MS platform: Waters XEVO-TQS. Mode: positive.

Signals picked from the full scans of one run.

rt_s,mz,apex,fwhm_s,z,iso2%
260,733.544,3.6e7,5,-,-
264,327.330,3.2e7,10,-,-
267,240.330,3.5e7,5,-,-
275,694.436,4.3e7,115,-,-
275,733.608,3.5e7,18,-,-
276,609.369,3.4e7,9,-,-
278,714.406,3.5e7,8,-,-
278,326.433,3.2e7,10,-,-
281,831.410,3.3e7,8,-,-
282,686.627,3.4e7,25,-,-
282,535.757,3.3e7,14,-,-
286,760.491,3.1e7,7,-,-
288,612.377,3.4e7,15,-,-
292,750.890,6.7e7,77,-,-
292,750.698,6.0e7,65,-,-
292,750.634,6.0e7,71,-,-
292,750.762,5.6e7,78,-,-
292,750.506,4.8e7,48,-,-
292,751.402,4.1e7,46,-,-
292,751.530,3.7e7,32,-,-
292,760.427,3.7e7,79,-,-
292,750.442,3.6e7,11,-,-
292,714.406,3.5e7,7,-,-
292,326.433,3.4e7,8,-,-
294,750.826,6.3e7,81,-,-
294,751.018,6.2e7,83,-,-
294,750.954,6.2e7,79,-,-
294,751.146,5.6e7,65,-,-
294,751.210,5.5e7,61,-,-
294,750.570,5.0e7,57,-,-
294,751.274,4.8e7,61,-,-
294,751.338,4.4e7,48,-,-
294,834.226,3.4e7,15,-,-
298,751.466,3.9e7,39,-,-
299,751.786,3.6e7,11,-,-
305,751.082,5.9e7,86,-,-
306,737.065,3.5e7,15,-,-
310,737.001,3.5e7,25,-,-
311,736.809,3.8e7,9,-,-
311,736.873,3.4e7,15,-,-
314,715.366,3.5e7,8,-,-
315,714.406,3.6e7,14,-,-
316,736.937,3.3e7,9,-,-
323,730.152,3.8e7,9,-,-
326,760.491,3.3e7,59,-,-
330,831.410,3.3e7,67,-,-
331,240.394,2.9e7,10,-,-
337,734.056,3.6e7,64,-,-
340,686.627,3.3e7,53,-,-
342,513.737,3.3e7,17,-,-
343,240.010,3.3e7,39,-,-
343,834.290,3.0e7,65,-,-
347,760.619,3.0e7,42,-,-
347,686.947,2.8e7,29,-,-
350,760.683,2.9e7,15,-,-
351,487.749,2.7e7,9,-,-
352,609.369,3.2e7,26,-,-
352,734.120,2.9e7,11,-,-
352,760.555,2.9e7,26,-,-
352,535.821,2.7e7,11,-,-
353,362.666,3.5e7,268,-,-
353,515.850,3.2e7,194,-,-
359,513.737,3.4e7,21,-,-
361,240.202,3.3e7,212,-,-
361,612.441,2.7e7,7,-,-
362,326.433,3.3e7,71,-,-
371,734.120,3.0e7,19,-,-
371,240.394,3.0e7,33,-,-
371,536.013,3.0e7,27,-,-
371,760.683,2.8e7,7,-,-
372,686.691,3.0e7,78,-,-
374,459.775,3.1e7,46,-,-
377,535.949,3.0e7,14,-,-
378,734.184,2.6e7,6,-,-
380,513.737,3.3e7,17,-,-
380,612.377,3.1e7,34,-,-
380,834.354,2.8e7,18,-,-
382,240.330,3.2e7,189,-,-
382,240.010,2.9e7,9,-,-
387,757.355,3.0e7,48,-,-
387,750.954,3.0e7,19,-,-
387,327.330,2.7e7,6,-,-
388,714.790,3.1e7,14,-,-
388,535.885,2.8e7,13,-,-
392,760.747,3.0e7,10,-,-
392,750.762,2.9e7,9,-,-
396,714.918,3.0e7,75,-,-
398,760.619,2.7e7,15,-,-
399,750.826,2.9e7,17,-,-
401,750.890,3.0e7,15,-,-
402,513.737,3.6e7,95,-,-
403,750.954,3.0e7,11,-,-
403,686.755,2.9e7,7,-,-
403,757.355,2.8e7,10,-,-
404,714.790,3.1e7,34,-,-
404,760.683,2.9e7,14,-,-
406,240.394,3.2e7,13,-,-
406,760.747,2.9e7,16,-,-
408,751.018,2.8e7,40,-,-
412,730.152,4.1e7,99,-,-
